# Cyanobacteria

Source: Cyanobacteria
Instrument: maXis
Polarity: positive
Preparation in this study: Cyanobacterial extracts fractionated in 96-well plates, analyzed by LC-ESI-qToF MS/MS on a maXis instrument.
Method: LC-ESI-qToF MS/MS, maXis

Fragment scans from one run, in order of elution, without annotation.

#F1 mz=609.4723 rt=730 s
[223.0959,0.142] / [223.1310,0.178] / [226.9536,0.174] / [253.1398,0.217] / [282.3189,0.115] / [377.2747,0.113] / [397.2921,0.136] / [398.2924,0.168] / [425.3222,1.000] / [426.3272,0.274] / [520.5830,0.127] / [606.6469,0.132] / [607.4547,0.208] / [609.4638,0.284]

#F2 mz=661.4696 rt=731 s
[225.0780,0.136] / [226.9523,0.154] / [403.2430,0.099] / [438.2116,0.078] / [439.1990,0.108] / [439.2586,0.117] / [495.2632,0.110] / [510.5551,0.072] / [549.3443,0.193] / [550.3448,0.105] / [598.3967,0.082] / [601.4493,0.074] / [659.4874,0.079] / [661.4656,1.000]

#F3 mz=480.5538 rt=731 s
[175.9584,0.037] / [226.9568,0.038] / [242.9215,0.046] / [267.1554,0.051] / [283.0844,0.039] / [293.6936,0.037] / [363.1787,0.038] / [419.8759,0.038] / [477.3956,0.140] / [477.7861,0.043] / [478.3913,0.108] / [478.5284,0.070] / [478.7393,0.038] / [480.5499,1.000]

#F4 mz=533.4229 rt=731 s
[133.1008,0.061] / [158.9637,0.112] / [226.9503,0.300] / [240.9217,0.067] / [269.1226,0.069] / [284.2976,0.066] / [352.7968,0.064] / [362.9276,0.067] / [379.2840,0.078] / [493.3728,0.066] / [530.5281,0.073] / [531.3951,0.116] / [531.4677,0.064] / [533.4221,1.000]

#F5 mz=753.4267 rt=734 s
[685.4342,1.000] / [686.4344,0.455] / [687.4370,0.120] / [688.4398,0.046] / [693.3537,0.046] / [696.3439,0.047] / [709.3792,0.651] / [710.3798,0.384] / [711.3784,0.466] / [712.3771,0.305] / [713.3829,0.089] / [751.4503,0.047] / [751.5468,0.054] / [753.4180,0.145]

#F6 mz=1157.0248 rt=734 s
[158.9637,0.039] / [226.9511,0.144] / [362.9231,0.054] / [491.4005,0.060] / [493.3849,0.281] / [494.3961,0.075] / [494.5654,1.000] / [495.3875,0.041] / [495.5674,0.452] / [496.5691,0.098] / [497.3715,0.049] / [498.9037,0.097] / [685.4319,0.109] / [1157.0204,0.115]

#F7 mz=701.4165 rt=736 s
[158.9633,0.286] / [226.9523,0.646] / [227.9575,0.220] / [294.9390,0.125] / [362.9304,0.303] / [378.7383,0.104] / [403.2435,0.527] / [404.2661,0.195] / [430.9141,0.525] / [463.3025,0.119] / [498.8970,0.263] / [566.8900,0.123] / [634.8730,0.117] / [701.4111,1.000]

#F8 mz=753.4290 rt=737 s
[226.9523,0.040] / [365.2868,0.031] / [685.4364,1.000] / [686.4382,0.415] / [687.4398,0.103] / [695.3596,0.032] / [696.3630,0.038] / [709.3796,0.173] / [710.3839,0.140] / [711.3772,0.278] / [712.3824,0.115] / [713.3899,0.061] / [751.4426,0.032] / [753.4210,0.106]

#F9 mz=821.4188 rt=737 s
[157.1006,0.089] / [161.1063,0.130] / [163.1249,0.101] / [403.2448,0.116] / [404.2454,0.081] / [488.3102,0.064] / [498.9074,0.075] / [685.4341,1.000] / [686.4373,0.671] / [687.4390,0.322] / [725.3765,0.083] / [751.5477,0.060] / [819.4693,0.064] / [819.5715,0.066]

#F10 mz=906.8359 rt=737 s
[158.9659,0.134] / [226.9524,1.000] / [245.1350,0.131] / [249.1561,0.186] / [337.1675,0.142] / [362.9270,0.437] / [430.9135,0.219] / [498.9030,0.271] / [634.8808,0.287] / [685.4367,0.238] / [702.8597,0.204] / [770.8542,0.477] / [838.8358,0.225] / [903.6180,0.153]

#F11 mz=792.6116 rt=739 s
[128.1439,0.147] / [130.1595,1.000] / [133.0769,0.266] / [226.9499,0.197] / [252.0980,0.167] / [320.8701,0.151] / [347.2474,0.109] / [362.9255,0.159] / [400.0927,0.109] / [403.2373,0.098] / [627.4899,0.102] / [729.5208,0.107] / [789.4872,0.105] / [792.6114,0.115]

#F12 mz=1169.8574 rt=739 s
[226.9494,0.209] / [362.9221,0.067] / [403.2346,0.056] / [430.9059,0.099] / [503.4066,0.076] / [507.4011,1.000] / [508.3995,0.356] / [508.5890,0.114] / [509.5861,0.113] / [510.4367,0.073] / [685.4361,0.081] / [687.4319,0.067] / [1142.3036,0.056] / [1168.0867,0.064]

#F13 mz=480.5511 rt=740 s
[106.9471,0.444] / [154.1654,0.342] / [167.0598,0.359] / [226.2546,0.316] / [229.2764,0.350] / [249.9065,0.325] / [256.2606,0.795] / [267.9410,0.316] / [352.2052,0.487] / [382.7093,0.316] / [461.4214,0.385] / [477.3888,1.000] / [478.0978,0.316] / [478.4939,0.376]

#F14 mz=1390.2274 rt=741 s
[153.0797,0.203] / [183.0988,0.203] / [226.9484,0.371] / [430.8913,0.194] / [436.2124,0.207] / [908.5246,0.284] / [971.2735,0.198] / [973.0229,0.233] / [978.7188,0.203] / [991.9762,0.246] / [1342.9802,0.194] / [1388.2118,0.328] / [1388.6848,0.263] / [1390.2083,1.000]

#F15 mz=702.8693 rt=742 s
[158.9635,0.461] / [226.9513,0.976] / [362.9233,0.363] / [403.2440,0.414] / [404.2450,0.111] / [417.2702,0.143] / [430.9122,1.000] / [498.9029,0.347] / [499.9042,0.130] / [500.9011,0.105] / [566.8801,0.309] / [583.4583,0.116] / [634.8629,0.098] / [699.5191,0.101]

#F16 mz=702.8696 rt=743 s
[158.9622,0.262] / [226.9523,1.000] / [294.9464,0.121] / [362.9250,0.586] / [373.2333,0.105] / [403.2459,0.449] / [404.2494,0.137] / [430.9130,0.738] / [494.5736,0.165] / [498.9008,0.147] / [559.3992,0.115] / [566.8878,0.290] / [643.4720,0.123] / [702.8707,0.111]

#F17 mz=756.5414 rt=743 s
[226.9508,0.159] / [369.2566,0.108] / [383.1729,0.115] / [403.2443,0.112] / [488.8627,0.093] / [656.4160,0.095] / [685.4324,0.232] / [686.4359,0.260] / [687.4330,0.099] / [712.3745,0.209] / [753.4210,0.117] / [754.5872,0.125] / [754.6772,0.089] / [756.5360,1.000]

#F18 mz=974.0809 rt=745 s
[226.9508,0.920] / [351.1077,0.208] / [362.9227,0.408] / [430.9122,0.252] / [466.5302,0.991] / [468.5379,0.174] / [494.5653,1.000] / [495.5627,0.380] / [498.8878,0.226] / [634.8759,0.156] / [702.8587,0.401] / [770.8486,0.262] / [838.8390,0.167] / [913.6766,0.171]

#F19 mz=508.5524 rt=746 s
[122.0737,0.022] / [152.1484,0.022] / [226.9471,0.029] / [256.2634,0.112] / [257.2662,0.030] / [257.3062,0.021] / [270.3123,0.041] / [284.2899,0.074] / [285.3015,0.028] / [368.0303,0.020] / [370.2444,0.022] / [505.3934,0.028] / [506.5295,0.033] / [508.5484,1.000]

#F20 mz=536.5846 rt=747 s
[140.0124,0.374] / [226.9503,0.729] / [242.2887,0.335] / [282.3283,0.316] / [284.2862,0.490] / [284.3243,0.394] / [285.3051,0.452] / [307.2160,0.322] / [453.7773,0.322] / [502.7933,0.322] / [533.4131,1.000] / [533.9483,0.335] / [534.4176,0.452] / [534.5736,0.322]

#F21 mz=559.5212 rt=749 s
[158.9641,0.062] / [183.0998,0.028] / [226.9541,0.058] / [227.0285,0.028] / [236.0990,0.030] / [247.0951,0.030] / [282.3214,0.030] / [352.9017,0.029] / [362.9286,0.037] / [420.8783,0.031] / [488.3460,0.032] / [546.4949,0.028] / [557.4413,0.042] / [559.5181,1.000]

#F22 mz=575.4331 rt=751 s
[269.1053,0.038] / [306.8913,0.048] / [307.2816,0.031] / [351.1797,0.035] / [351.2127,0.033] / [463.3042,0.046] / [464.3066,0.041] / [499.9639,0.033] / [507.4270,0.040] / [572.5747,0.038] / [573.4066,0.052] / [573.4550,0.051] / [573.5210,0.049] / [575.4327,1.000]
